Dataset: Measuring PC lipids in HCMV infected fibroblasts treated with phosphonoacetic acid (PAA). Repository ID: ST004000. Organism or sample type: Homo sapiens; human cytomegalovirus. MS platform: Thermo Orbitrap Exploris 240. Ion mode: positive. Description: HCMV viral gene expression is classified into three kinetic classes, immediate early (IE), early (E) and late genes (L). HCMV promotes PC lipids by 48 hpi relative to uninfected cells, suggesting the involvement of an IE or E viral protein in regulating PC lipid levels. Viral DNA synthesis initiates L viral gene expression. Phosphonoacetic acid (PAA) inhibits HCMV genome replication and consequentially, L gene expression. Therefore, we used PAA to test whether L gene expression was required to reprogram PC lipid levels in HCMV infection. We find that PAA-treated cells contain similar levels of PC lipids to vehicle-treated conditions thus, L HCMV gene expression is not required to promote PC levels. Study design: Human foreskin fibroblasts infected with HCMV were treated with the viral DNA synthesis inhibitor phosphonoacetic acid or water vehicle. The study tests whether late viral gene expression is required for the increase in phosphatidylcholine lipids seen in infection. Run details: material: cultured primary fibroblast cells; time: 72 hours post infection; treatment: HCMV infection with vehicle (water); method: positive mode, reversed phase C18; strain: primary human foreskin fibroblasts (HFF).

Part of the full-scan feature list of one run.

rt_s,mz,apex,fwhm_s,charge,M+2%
1108,511.8471,6.5e4,35,-,-
1109,556.4418,8.6e4,20,-,-
1110,447.3467,8.0e4,15,-,-
1111,298.2113,8.4e4,23,-,-
1111,431.2376,7.2e4,32,-,-
1112,207.1856,6.6e4,13,-,-
1112,612.1822,6.1e4,20,-,-
1112,687.2024,6.1e4,16,-,-
1113,453.4778,7.8e4,11,-,-
1113,507.4234,7.5e4,24,-,-
1113,476.3735,6.9e4,21,-,-
1113,521.7724,6.3e4,5,-,-
1114,577.4208,1.0e5,28,-,-
1114,561.4342,7.7e4,18,-,-
1114,700.2535,6.8e4,11,-,-
1114,236.1726,6.6e4,10,-,-
1114,252.2071,6.0e4,10,-,-
1115,258.1799,1.7e5,103,-,-
1115,266.2227,6.3e4,31,-,-
1116,306.2904,1.1e5,43,-,-
1116,520.4358,8.8e4,37,-,-
1116,363.9443,7.9e4,13,-,-
1116,300.0722,6.6e4,27,-,-
1116,215.2201,6.3e4,8,-,-
1118,707.4906,1.1e5,33,-,-
1118,625.2364,6.1e4,11,-,-
1119,705.4207,1.1e5,8,-,-
1119,691.4051,9.9e4,9,-,-
1119,545.4392,7.4e4,9,-,-
1120,507.3873,3.0e5,93,-,-
1120,719.4362,1.2e5,7,-,-
1120,533.4393,1.1e5,27,-,-
1120,496.4198,7.9e4,21,-,-
1121,835.2393,9.1e4,30,-,-
1122,574.4464,8.6e4,13,-,-
1123,447.3465,6.0e4,7,-,-
1124,492.1656,7.0e4,5,-,-
1125,578.4413,7.2e4,22,-,-
1125,379.9165,6.9e4,12,-,-
1125,234.1852,6.2e4,9,-,-
1126,533.4028,9.1e4,16,-,-
1126,240.2322,8.4e4,65,-,-
1126,610.6244,7.8e4,49,-,-
1127,467.4935,9.5e4,67,-,-
1127,908.2585,7.0e4,25,-,-
1128,562.2808,6.7e4,11,-,-
1129,216.1958,9.9e4,63,-,-
1129,566.8879,8.6e4,10,-,-
1130,575.1749,7.7e4,8,-,-
1130,779.5925,7.0e4,22,-,-
1130,304.2288,6.3e4,10,-,-
1130,712.4865,6.1e4,8,-,-
1131,680.7026,7.4e4,39,-,-
1131,220.2060,6.4e4,17,-,-
1132,556.4417,8.3e4,13,-,-
1132,520.4358,8.9e4,34,-,-
1132,210.1852,7.0e4,19,-,-
1133,453.4782,7.8e4,9,-,-
1135,753.5679,1.1e5,24,-,-
1135,611.1844,9.1e4,29,-,-
1135,298.2111,7.6e4,12,-,-
1135,438.3787,6.1e4,8,-,-
1136,556.2548,6.9e4,27,-,-
1136,209.1649,6.6e4,8,-,-
1136,724.5335,6.5e4,13,-,-
1137,778.5537,1.2e5,20,-,-
1138,394.3464,6.9e4,16,-,-
1139,220.2060,7.0e4,21,-,-
1139,762.2199,6.2e4,11,-,-
1140,545.4386,7.5e4,12,-,-
1140,626.2821,6.8e4,26,-,-
1141,237.1961,9.3e4,65,-,-
1141,485.4673,6.9e4,14,-,-
1141,251.1642,6.8e4,34,-,-
1141,507.4234,6.1e4,13,-,-
1142,835.2400,6.9e4,29,-,-
1142,687.2011,6.6e4,29,-,-
1143,213.2042,7.0e4,34,-,-
1144,574.4464,8.8e4,10,-,-
1146,578.4415,8.5e4,13,-,-
1146,266.2227,8.3e4,23,-,-
1146,691.4049,7.7e4,12,-,-
1146,352.8975,7.4e4,6,-,-
1147,614.5353,6.3e4,7,-,-
1148,468.3889,8.1e4,25,-,-
1150,699.2552,1.1e5,13,-,-
1150,561.4343,1.0e5,16,-,-
1151,540.4464,6.5e4,11,-,-
1152,862.6473,8.2e4,28,-,-
1152,559.4931,7.8e4,11,-,-
1152,234.1852,7.0e4,15,-,-
1152,230.2114,6.3e4,13,-,-
1153,202.1802,1.1e5,19,-,-
1153,422.3264,9.3e4,30,-,-
1153,707.4910,7.8e4,13,-,-
1154,592.4568,7.0e4,12,-,-
1155,705.4208,1.0e5,22,-,-
1155,566.8882,8.7e4,19,-,-
1156,726.5018,1.6e5,11,-,-
1156,611.1844,1.1e5,20,-,-
